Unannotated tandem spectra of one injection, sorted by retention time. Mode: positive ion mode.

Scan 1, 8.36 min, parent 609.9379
[117.091,69] [124.080,36] [157.126,30] [175.136,30] [188.957,30] [203.149,25] [219.131,41] [233.174,31] [259.054,27] [339.290,100] [369.160,27] [371.013,27] [371.243,27] [389.241,53] [390.251,28] [407.314,33] [452.973,23] [505.333,24]

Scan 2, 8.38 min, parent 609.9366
[99.083,48] [117.088,82] [146.091,38] [175.134,46] [208.127,46] [331.217,86] [339.291,62] [347.185,43] [355.316,47] [359.975,42] [383.768,65] [389.257,80] [405.239,38] [447.297,54] [505.326,100] [506.337,52] [509.266,41] [608.380,55]

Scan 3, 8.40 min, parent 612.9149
[96.090,10] [165.163,9] [207.078,9] [210.117,10] [239.087,8] [239.122,9] [313.272,18] [314.276,10] [331.215,11] [339.289,9] [359.191,8] [389.256,8] [447.298,10] [505.336,8] [563.385,11] [577.521,30] [591.404,10] [612.922,100]

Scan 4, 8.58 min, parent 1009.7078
[115.073,2] [157.126,1] [211.143,1] [305.168,1] [307.068,1] [390.924,1] [421.681,1] [436.705,1] [522.041,1] [550.340,1] [551.149,1] [591.924,1] [613.212,1] [641.363,1] [892.382,1] [1006.802,2] [1007.662,1] [1009.708,100]

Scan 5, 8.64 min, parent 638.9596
[97.109,54] [133.085,91] [175.133,100] [197.128,66] [213.107,44] [264.281,45] [265.254,56] [331.199,58] [332.216,59] [339.290,65] [340.294,58] [340.943,54] [341.308,53] [390.254,45] [513.018,51] [514.997,60] [636.415,75] [637.448,44]

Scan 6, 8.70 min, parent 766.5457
[124.078,13] [133.107,10] [184.075,44] [203.189,12] [204.092,9] [247.242,7] [264.271,20] [282.295,8] [330.282,8] [339.293,45] [340.295,8] [625.523,100] [626.531,64] [627.539,33] [628.554,14] [763.555,30] [763.607,17] [764.561,16]

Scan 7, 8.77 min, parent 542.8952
[96.923,71] [109.103,48] [117.091,54] [157.125,100] [175.150,58] [184.077,73] [186.106,54] [215.229,48] [217.047,53] [236.057,47] [352.842,50] [353.228,67] [371.265,60] [378.741,49] [420.684,56] [429.277,64] [430.293,52] [541.375,53]

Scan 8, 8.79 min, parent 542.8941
[115.076,86] [122.069,48] [157.123,100] [178.015,41] [184.886,42] [228.048,36] [255.003,68] [293.195,49] [329.006,47] [353.225,63] [429.317,43] [448.297,40] [469.399,53] [487.335,38] [492.984,51] [502.331,39] [524.333,39] [528.398,37]

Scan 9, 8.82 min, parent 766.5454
[93.073,5] [105.073,4] [107.085,5] [120.968,5] [121.102,8] [133.106,5] [177.174,5] [184.075,16] [203.184,16] [264.275,5] [265.255,5] [269.224,8] [339.294,44] [340.297,8] [625.523,100] [626.532,52] [627.526,18] [628.543,7]

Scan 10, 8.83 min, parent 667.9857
[117.093,100] [146.099,26] [168.106,26] [175.134,51] [184.065,25] [221.140,28] [233.172,35] [255.165,30] [286.123,25] [403.232,23] [447.303,36] [506.345,31] [531.257,23] [561.381,23] [563.376,36] [564.411,26] [621.417,40] [665.437,29]

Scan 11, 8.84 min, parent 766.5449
[95.087,6] [123.116,4] [159.115,6] [177.164,6] [184.075,40] [203.183,11] [269.234,4] [308.298,6] [330.282,5] [339.292,31] [340.295,14] [341.307,7] [393.303,7] [625.524,100] [626.528,39] [627.537,21] [763.560,6] [766.544,8]

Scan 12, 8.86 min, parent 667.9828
[131.075,32] [156.092,44] [157.131,29] [175.135,100] [177.111,36] [225.159,29] [233.176,70] [255.157,35] [264.064,29] [282.273,35] [313.202,39] [429.300,39] [447.300,50] [448.317,30] [489.015,31] [563.399,30] [622.059,31] [665.185,48]

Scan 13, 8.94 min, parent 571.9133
[115.075,39] [157.127,99] [173.122,39] [177.112,48] [184.076,100] [190.164,41] [268.836,56] [295.185,47] [296.210,51] [314.277,42] [325.306,49] [331.266,39] [355.024,50] [372.250,56] [411.284,40] [450.095,44] [472.764,42] [506.299,56]

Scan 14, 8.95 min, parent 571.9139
[147.084,53] [158.134,76] [177.118,84] [178.904,53] [200.977,54] [215.173,53] [254.091,54] [264.271,55] [307.116,59] [313.203,58] [358.228,68] [371.253,60] [389.251,87] [412.294,61] [429.283,100] [470.324,63] [553.369,95] [563.378,88]

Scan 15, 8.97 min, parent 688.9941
[117.093,12] [175.133,10] [184.074,100] [185.077,7] [197.117,5] [209.150,4] [221.144,5] [233.180,10] [238.146,5] [255.155,5] [387.235,4] [389.258,6] [487.327,7] [549.491,24] [550.500,6] [561.363,6] [686.454,5] [687.197,4]

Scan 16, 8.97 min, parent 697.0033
[101.063,40] [117.091,50] [133.098,35] [175.136,50] [177.118,31] [184.072,100] [185.085,35] [193.145,34] [291.219,31] [313.202,45] [333.251,40] [364.269,34] [371.248,54] [390.261,40] [447.292,41] [487.315,31] [505.344,37] [679.479,33]

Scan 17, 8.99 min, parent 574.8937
[97.070,3] [115.077,2] [146.094,2] [157.125,3] [161.070,2] [184.081,4] [239.964,2] [293.149,2] [371.250,3] [416.289,2] [424.003,2] [429.297,3] [430.288,2] [476.343,2] [479.347,2] [554.371,2] [561.372,2] [574.893,100]

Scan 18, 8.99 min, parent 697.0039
[90.064,25] [117.092,100] [124.080,22] [133.092,30] [175.132,81] [184.075,52] [231.166,20] [233.180,64] [264.277,27] [291.220,25] [292.224,39] [335.261,22] [389.249,31] [429.289,28] [447.304,34] [545.372,32] [563.379,28] [679.448,27]

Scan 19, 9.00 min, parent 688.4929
[117.092,9] [133.094,6] [175.133,17] [184.076,100] [185.081,7] [186.947,6] [233.174,9] [264.271,6] [329.203,6] [337.283,10] [389.251,9] [390.259,5] [467.414,6] [505.335,12] [549.497,20] [550.493,8] [621.438,6] [623.975,5]

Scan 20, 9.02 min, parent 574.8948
[157.127,5] [167.035,4] [175.139,4] [181.054,3] [217.088,5] [247.247,4] [255.007,4] [265.255,4] [273.031,5] [353.239,4] [429.290,5] [454.369,4] [481.379,4] [499.090,3] [553.875,7] [554.393,4] [555.382,3] [574.897,100]

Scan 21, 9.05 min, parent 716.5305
[123.119,4] [184.077,11] [185.076,3] [204.091,3] [237.247,3] [239.240,7] [263.240,9] [264.270,4] [282.286,3] [306.282,3] [313.273,3] [314.281,3] [320.035,3] [337.275,7] [575.509,100] [576.516,34] [577.521,17] [578.526,4]

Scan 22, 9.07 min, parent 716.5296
[97.103,4] [123.118,2] [135.118,3] [151.151,4] [175.134,2] [184.076,19] [239.236,7] [263.241,4] [265.254,3] [279.006,3] [282.283,6] [306.281,6] [313.278,3] [319.265,3] [337.282,4] [575.509,100] [576.510,41] [577.521,16]

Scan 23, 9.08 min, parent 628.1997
[223.069,69] [225.041,34] [226.044,20] [268.985,11] [281.050,12] [285.014,60] [286.019,12] [299.064,67] [300.062,11] [355.074,100] [356.074,28] [357.064,15] [359.039,18] [371.111,19] [373.085,24] [374.090,12] [429.090,13] [626.442,11]

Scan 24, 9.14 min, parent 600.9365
[115.079,100] [117.095,32] [151.176,33] [157.120,73] [158.134,58] [184.076,28] [215.173,47] [274.984,28] [295.184,28] [346.273,29] [353.239,30] [365.108,28] [371.239,48] [401.218,29] [488.330,28] [499.793,32] [582.887,28] [598.404,62]

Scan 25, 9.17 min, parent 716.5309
[95.089,3] [109.105,2] [123.117,4] [135.117,2] [175.135,2] [184.076,15] [239.241,4] [263.240,5] [282.284,3] [306.282,3] [313.280,3] [337.276,4] [575.510,100] [576.513,38] [577.517,12]

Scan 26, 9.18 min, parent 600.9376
[99.083,28] [115.076,61] [117.123,29] [157.126,100] [161.119,27] [184.075,44] [233.184,40] [255.164,37] [371.246,68] [410.123,38] [411.269,39] [429.288,37] [447.298,52] [469.338,32] [487.345,35] [545.375,36] [554.392,31] [582.393,40]

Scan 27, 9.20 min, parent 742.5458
[95.088,5] [109.104,3] [123.118,3] [135.119,3] [163.149,3] [184.075,8] [263.241,11] [265.255,11] [267.270,3] [306.283,6] [337.277,7] [338.281,4] [339.297,3] [601.525,100] [602.529,47] [603.542,63] [604.546,21] [605.550,3]

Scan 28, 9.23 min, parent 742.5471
[95.088,2] [121.103,3] [123.118,3] [135.118,2] [184.076,2] [247.245,3] [263.240,7] [265.255,6] [306.281,6] [307.284,2] [308.299,2] [337.279,5] [339.293,4] [601.527,100] [602.528,44] [603.539,53] [604.545,13]

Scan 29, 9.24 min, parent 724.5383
[97.070,8] [115.079,5] [121.106,6] [175.136,7] [175.152,8] [203.184,9] [266.287,17] [269.229,8] [271.242,7] [279.269,19] [330.278,6] [337.280,6] [361.278,100] [362.283,23] [364.266,28] [389.256,5] [542.490,6] [621.433,5]

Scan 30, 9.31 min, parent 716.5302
[184.076,12] [239.241,7] [250.257,20] [262.256,100] [263.259,17] [280.268,11] [282.280,6] [337.273,5] [504.482,10] [516.483,21] [517.486,10] [518.494,5] [534.491,13] [535.493,7] [575.510,91] [576.512,35] [577.518,13] [697.549,5]

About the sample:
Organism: Homo sapiens
Instrument: maXis
Material: breast milk
Method: positive ESI, C18 RP-UPLC, maXis Impact, 10 uL injection
Clinical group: healthy
Extract: methanol-water (4:1)
Keywords: breast milk, GNPS, SEED CMI
Accession: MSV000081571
